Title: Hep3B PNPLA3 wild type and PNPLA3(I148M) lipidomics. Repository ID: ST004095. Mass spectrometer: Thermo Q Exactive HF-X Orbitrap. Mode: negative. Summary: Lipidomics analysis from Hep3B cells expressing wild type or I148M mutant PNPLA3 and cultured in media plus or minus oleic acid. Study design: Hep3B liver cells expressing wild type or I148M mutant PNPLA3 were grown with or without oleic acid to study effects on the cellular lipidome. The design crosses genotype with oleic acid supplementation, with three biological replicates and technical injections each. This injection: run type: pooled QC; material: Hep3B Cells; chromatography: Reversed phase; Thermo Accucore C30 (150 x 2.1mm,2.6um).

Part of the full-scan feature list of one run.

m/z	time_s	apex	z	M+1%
604.8719	1261	5.4e4	-	-
813.5981	1262	2.5e5	1	57
958.8805	1262	1.1e5	1	58
793.6290	1262	7.8e4	1	54
773.6414	1262	4.1e4	-	-
274.9765	1263	1.9e5	-	-
656.8851	1263	1.8e5	-	-
735.5819	1263	1.7e5	1	41
611.5620	1263	1.2e5	1	54
797.6032	1263	1.2e5	1	62
556.5016	1263	9.7e4	-	-
762.6018	1263	8.1e4	1	51
713.6205	1263	6.8e4	1	54
578.8691	1263	6.8e4	-	-
606.9474	1263	6.5e4	-	-
859.5871	1263	6.1e4	1	69
719.5865	1263	5.7e4	-	-
674.9342	1263	5.4e4	-	-
297.0590	1263	4.9e4	-	-
646.8568	1263	4.3e4	-	-
640.9120	1263	4.2e4	-	-
639.5936	1264	1.1e5	-	-
436.9493	1264	9.4e4	-	-
584.5329	1264	8.7e4	-	-
510.8813	1264	7.1e4	-	-
296.8924	1264	6.0e4	-	-
695.6553	1264	5.7e4	-	-
330.0360	1264	4.4e4	-	-
723.6864	1264	4.2e4	1	50
668.6270	1264	4.0e4	-	-
249.0318	1265	2.3e5	-	-
386.9397	1265	6.7e4	-	-
457.3885	1265	5.8e4	-	-
248.9885	1266	5.8e4	-	-
933.8677	1266	4.4e4	1	70
336.9417	1267	8.4e4	-	-
948.7875	1267	6.3e4	-	-
947.7845	1267	6.0e4	-	-
215.0046	1267	5.3e4	-	-
227.9667	1267	4.4e4	-	-
225.0073	1269	8.2e4	-	-
960.8938	1269	5.8e4	1	67
429.1507	1270	5.8e4	-	-
921.7683	1270	4.5e4	1	65
983.8281	1271	5.6e4	1	75
248.8924	1274	9.0e4	-	-
879.7664	1274	1.1e5	1	45
250.1087	1274	1.0e5	-	-
247.8196	1274	8.8e4	-	-
248.9360	1274	6.1e4	-	-
356.1440	1274	4.5e4	-	-
248.9798	1275	9.1e4	-	-
291.0334	1275	4.5e4	-	-
430.9284	1275	4.2e4	-	-
249.0308	1276	1.8e5	-	-
446.9057	1276	1.6e5	-	-
359.0708	1276	9.2e4	-	-
464.9548	1276	5.1e4	-	-
400.9092	1277	1.7e5	-	-
514.8930	1277	1.0e5	-	-
333.9379	1277	8.8e4	-	-
214.4852	1277	5.7e4	-	-
376.9035	1277	5.3e4	-	-
265.9506	1277	5.1e4	-	-
324.9684	1277	4.1e4	-	-
606.9472	1278	8.2e4	-	-
374.9066	1279	1.6e5	-	-
296.8924	1279	6.7e4	-	-
588.8977	1280	2.0e5	-	-
510.8812	1280	1.0e5	-	-
234.9292	1280	8.0e4	-	-
578.8689	1280	8.0e4	-	-
604.8717	1280	7.1e4	-	-
724.8729	1280	6.3e4	-	-
646.8563	1280	5.3e4	-	-
556.8804	1280	5.0e4	-	-
312.1720	1280	4.9e4	-	-
444.8911	1280	4.2e4	-	-
582.8804	1281	6.6e4	-	-
792.8602	1281	5.8e4	-	-
719.5862	1282	5.9e4	-	-
672.8598	1282	5.2e4	-	-
597.5460	1282	4.0e4	-	-
663.6662	1283	8.3e4	-	-
737.5808	1283	8.0e4	1	47
462.3226	1283	4.6e4	-	-
762.6014	1283	1.0e5	1	58
695.6551	1283	5.2e4	1	53
528.9308	1283	4.0e4	-	-
555.4988	1284	2.6e5	-	-
793.6290	1284	9.7e4	-	-
751.7166	1284	4.0e4	-	-
499.4355	1285	2.3e5	-	-
528.4699	1285	1.4e5	-	-
859.5874	1285	8.2e4	1	70
715.6135	1285	6.7e4	-	-
273.9804	1285	5.7e4	-	-
843.5925	1285	4.5e4	-	-
813.5978	1286	3.1e5	1	54
735.5818	1286	1.9e5	-	-
639.5930	1286	9.0e4	-	-
797.6029	1287	1.9e5	1	44
794.6328	1287	4.7e4	-	-
1017.8371	1287	4.4e4	-	-
294.9503	1289	2.1e5	-	-
667.6239	1289	6.9e4	-	-
674.9344	1289	6.5e4	-	-
206.9421	1289	4.6e4	-	-
538.9595	1290	1.3e5	-	-
392.9562	1290	5.1e4	-	-
332.9219	1291	1.5e5	-	-
214.4829	1291	6.8e4	-	-
300.9020	1291	4.3e4	-	-
250.1088	1291	1.0e5	-	-
435.8939	1291	7.1e4	-	-
960.8974	1291	6.7e4	-	-
985.8445	1292	1.3e5	1	73
471.4040	1292	5.0e4	-	-
387.1023	1292	4.3e4	-	-
378.9184	1293	2.4e5	-	-
334.9972	1293	2.2e5	-	-
959.8283	1293	7.9e4	-	-
597.5464	1293	4.2e4	-	-
371.9010	1293	4.2e4	-	-
248.8857	1294	2.0e5	-	-
300.9750	1294	1.8e5	-	-
248.9405	1294	9.7e4	-	-
569.5146	1294	5.1e4	-	-
473.2826	1294	5.0e4	-	-
290.9487	1294	4.9e4	-	-
640.5950	1294	4.9e4	-	-
297.0591	1294	4.7e4	-	-
364.8788	1294	4.0e4	-	-
248.9689	1295	8.8e4	-	-
348.9540	1295	8.7e4	-	-
248.9844	1295	8.2e4	-	-
373.0499	1295	5.1e4	-	-
458.8678	1295	4.9e4	-	-
546.9268	1295	4.6e4	-	-
248.7135	1295	4.6e4	-	-
249.0307	1296	1.9e5	-	-
430.0690	1296	7.5e4	-	-
240.9284	1296	4.6e4	-	-
504.9365	1297	3.6e5	1	9
536.8839	1297	2.3e5	-	-
583.5310	1297	1.9e5	-	-
541.4835	1297	6.5e4	-	-
410.9516	1297	6.1e4	-	-
527.4669	1298	3.3e5	-	-
656.8851	1298	1.9e5	1	12
248.8926	1298	9.4e4	-	-
248.9317	1298	7.4e4	-	-
572.9244	1298	5.8e4	-	-
469.9133	1298	5.0e4	-	-
274.9766	1299	2.0e5	-	-
367.9606	1299	5.5e4	-	-
324.9684	1299	4.3e4	-	-
457.0778	1299	4.3e4	-	-
762.6028	1299	8.4e4	-	-
578.8690	1299	6.7e4	-	-
214.4812	1299	6.3e4	-	-
401.9254	1299	5.8e4	-	-
672.8592	1299	5.1e4	-	-
674.9344	1299	4.8e4	-	-
460.9434	1299	4.5e4	-	-
724.8726	1299	4.0e4	-	-
442.8939	1300	1.3e5	-	-
736.5849	1300	1.3e5	-	-
646.8566	1300	4.6e4	-	-
556.8807	1300	4.6e4	-	-
280.8984	1300	4.4e4	-	-
624.8682	1300	4.3e4	-	-
468.8965	1301	1.3e5	-	-
308.9160	1301	8.0e4	-	-
907.7976	1302	1.3e5	-	-
404.9292	1305	6.3e4	-	-
336.9416	1305	4.7e4	-	-
225.0073	1305	4.0e4	-	-
973.8441	1307	4.0e4	1	67
359.0708	1308	5.2e4	-	-
537.5253	1309	1.9e5	-	-
484.9998	1309	1.6e5	-	-
691.6973	1309	1.4e5	1	49
677.6818	1309	1.3e5	1	50
593.5879	1309	1.1e5	1	49
339.1999	1309	1.0e5	-	-
775.7909	1309	5.1e4	1	53
643.5342	1309	4.0e4	-	-
311.1687	1309	2.0e5	-	-
496.4818	1309	9.9e4	-	-
733.7442	1309	8.4e4	1	59
719.7286	1309	8.3e4	1	52
747.7599	1309	6.3e4	-	-
329.2332	1309	4.4e4	-	-
803.8227	1309	4.3e4	1	51
497.4581	1309	4.1e4	-	-
325.1842	1310	1.6e5	-	-
241.9961	1310	1.4e5	2	19
705.7130	1310	1.3e5	1	56
333.9379	1310	8.3e4	-	-
218.8776	1310	7.0e4	-	-
587.4715	1310	6.1e4	-	-
486.9964	1310	6.1e4	-	-
242.9945	1310	4.3e4	-	-
493.4628	1310	4.1e4	-	-
739.7188	1310	3.9e4	1	59
673.4813	1310	3.9e4	-	-
306.9190	1311	1.9e5	-	-
607.6038	1311	9.6e4	1	46
804.5764	1311	7.3e4	-	-
531.4083	1311	6.4e4	1	40
498.1533	1311	5.9e4	1	35
513.4335	1311	4.3e4	-	-
773.6423	1312	5.7e4	1	63
265.9506	1312	4.9e4	-	-
402.9846	1313	1.9e5	-	-
1013.8764	1313	1.2e5	1	69
297.1529	1313	7.7e4	-	-
464.9548	1313	4.0e4	-	-
324.9683	1314	4.5e4	-	-
392.9559	1315	6.5e4	-	-
376.9035	1315	5.9e4	-	-
556.8805	1315	4.7e4	-	-
536.8839	1316	2.0e5	-	-
374.9066	1316	1.6e5	-	-
204.9699	1316	1.1e5	-	-
430.0690	1316	7.2e4	-	-
348.9540	1316	6.3e4	-	-
407.1686	1316	5.7e4	-	-
273.9806	1317	6.3e4	-	-
469.9129	1317	6.2e4	-	-
460.9433	1317	5.8e4	-	-
453.9261	1317	5.7e4	-	-
297.0591	1317	5.4e4	-	-
231.9852	1317	5.4e4	-	-
473.2825	1317	4.7e4	-	-
352.9878	1317	4.4e4	-	-
285.0315	1317	4.4e4	-	-
454.9984	1317	4.3e4	-	-
373.0498	1317	4.3e4	-	-
357.0111	1317	4.2e4	-	-
248.9483	1318	1.4e5	-	-
442.8941	1318	1.3e5	-	-
214.4846	1318	5.7e4	-	-
248.9845	1318	5.4e4	-	-
286.0268	1318	1.9e5	-	-
248.8918	1318	1.4e5	-	-
250.1087	1318	7.9e4	-	-
528.9307	1318	4.2e4	-	-
248.9760	1319	9.9e4	-	-
247.8196	1319	7.4e4	-	-
228.9055	1320	3.8e5	-	-
504.9364	1320	3.0e5	-	-
274.9767	1320	2.2e5	-	-
538.9595	1320	1.4e5	-	-
436.9493	1320	1.2e5	-	-
214.4809	1320	7.5e4	-	-
296.8924	1320	6.8e4	-	-
410.9515	1320	6.3e4	-	-
248.9886	1320	5.5e4	-	-
248.9361	1320	5.4e4	-	-
367.9606	1320	5.4e4	-	-
444.8909	1320	4.5e4	-	-
546.9263	1320	4.3e4	-	-
249.0357	1325	7.6e4	-	-
248.9405	1325	4.1e4	-	-
797.6028	1330	3.9e5	1	45
793.6294	1330	1.9e5	1	39
859.5878	1330	1.4e5	1	63
839.6190	1330	4.9e4	1	65
843.5927	1331	6.6e4	-	-
777.6341	1331	6.3e4	1	57
769.5709	1331	6.2e4	-	-
1096.8573	1331	4.4e4	-	-
265.1479	1334	4.9e4	-	-
742.9223	1334	4.8e4	-	-
280.8983	1334	4.7e4	-	-
241.9960	1335	1.2e5	-	-
248.8917	1335	7.9e4	-	-
761.7759	1335	7.2e4	1	51
789.8071	1335	5.0e4	1	78
748.7636	1335	4.4e4	-	-
803.8228	1335	4.2e4	1	64
537.9010	1335	4.2e4	-	-
525.4898	1335	4.0e4	-	-
470.9720	1335	1.3e5	-	-
359.0708	1335	5.4e4	-	-
510.8813	1336	1.2e5	-	-
249.0286	1336	7.1e4	-	-
248.8850	1337	9.0e4	-	-
214.4845	1337	4.7e4	-	-
248.9886	1337	4.3e4	-	-
640.9116	1338	4.9e4	-	-
249.0358	1339	9.9e4	-	-
572.9245	1339	7.4e4	-	-
229.9055	1339	4.2e4	-	-
596.9183	1342	4.2e4	-	-
578.8688	1343	8.0e4	-	-
401.9254	1343	6.3e4	-	-
606.9472	1343	8.9e4	-	-
646.8566	1343	5.8e4	-	-
296.8925	1343	5.6e4	-	-
582.8801	1343	5.3e4	-	-
249.0318	1344	1.2e5	-	-
674.9347	1344	7.2e4	-	-
512.8787	1344	4.0e4	-	-
244.9005	1362	1.3e5	-	-
248.9725	1366	3.8e5	-	-
249.0345	1366	1.0e5	-	-
248.8894	1367	9.3e4	-	-
214.4783	1368	5.6e4	-	-
529.4716	1368	4.3e4	-	-
571.4765	1369	4.7e4	-	-
248.8910	1376	5.4e4	-	-
248.8891	1382	5.3e4	-	-
300.0964	1383	4.1e4	-	-
214.4818	1385	6.6e4	-	-
1079.8579	1386	4.3e4	-	-
860.5906	1388	2.0e5	-	-
769.5706	1388	1.2e5	-	-
843.5926	1389	1.3e5	-	-
812.5856	1389	4.5e4	-	-
1095.8529	1390	1.0e5	-	-
493.4627	1392	4.3e4	-	-
214.4786	1393	7.9e4	-	-
861.5921	1396	6.6e4	-	-
795.6345	1397	4.6e4	-	-
277.1445	1398	5.2e4	-	-
1027.8662	1399	3.3e5	-	-
709.6465	1399	3.0e5	-	-
713.6204	1399	1.9e5	1	57
511.4733	1399	6.7e4	1	44
685.5885	1399	5.7e4	1	70
758.6500	1399	5.3e4	-	-
714.8438	1399	5.0e4	-	-
637.5902	1399	4.9e4	-	-
682.6189	1399	4.4e4	-	-
439.4156	1400	3.0e5	1	37
551.5410	1400	1.8e5	1	33
702.5875	1400	1.7e5	-	-
559.4401	1400	7.7e4	-	-
649.6507	1400	7.3e4	1	51
249.0304	1400	6.8e4	-	-
594.5917	1400	6.2e4	-	-
681.6155	1400	5.1e4	-	-
299.2591	1400	4.8e4	-	-
250.1094	1400	4.3e4	-	-
469.4261	1400	4.2e4	-	-
453.4313	1401	3.7e5	1	27
467.4468	1401	3.5e5	1	29
495.4784	1401	2.6e5	-	-
425.4001	1401	2.6e5	1	29
565.5565	1401	1.9e5	1	31
411.3844	1401	1.5e5	-	-
609.5585	1401	1.4e5	1	45
579.5722	1401	1.2e5	1	51
1011.8709	1401	1.1e5	1	71
607.6038	1401	8.5e4	-	-
455.4106	1401	8.2e4	1	38
204.9701	1401	7.2e4	-	-
248.8852	1401	6.6e4	-	-
792.8601	1401	5.3e4	-	-
509.4938	1402	2.6e5	1	44
523.5095	1402	2.0e5	1	45
397.3686	1402	1.7e5	1	34
241.9961	1402	1.2e5	-	-
538.5286	1402	8.4e4	-	-
383.3532	1402	7.2e4	-	-
248.9485	1402	6.9e4	-	-
677.6819	1402	6.3e4	1	69
498.1531	1402	6.2e4	-	-
539.5050	1402	5.1e4	-	-
242.9946	1402	4.9e4	-	-
567.5366	1402	4.9e4	-	-
817.8383	1402	4.1e4	-	-
751.7170	1402	4.0e4	-	-
485.4198	1403	1.0e5	1	48
367.9606	1403	4.1e4	-	-
471.4041	1403	6.9e4	-	-
761.6045	1403	5.9e4	-	-
497.4395	1403	4.1e4	-	-
727.6004	1406	1.2e5	-	-
743.5953	1407	1.9e5	-	-
471.3871	1407	4.5e4	-	-
1028.8694	1410	2.4e5	-	-
1018.8397	1412	4.4e4	-	-
737.5803	1414	1.3e5	-	-
556.5021	1415	1.5e5	-	-
1007.8974	1415	5.0e4	-	-
542.4865	1416	4.2e4	-	-
629.4430	1417	5.4e4	-	-
723.6265	1417	4.2e4	-	-
569.5147	1419	7.0e4	-	-
812.5854	1419	5.7e4	-	-
248.8895	1419	5.2e4	-	-
584.5339	1420	1.2e5	-	-
513.4518	1420	1.0e5	-	-
627.5390	1420	4.2e4	-	-
1044.8569	1420	4.1e4	1	63
688.9570	1423	4.0e4	-	-
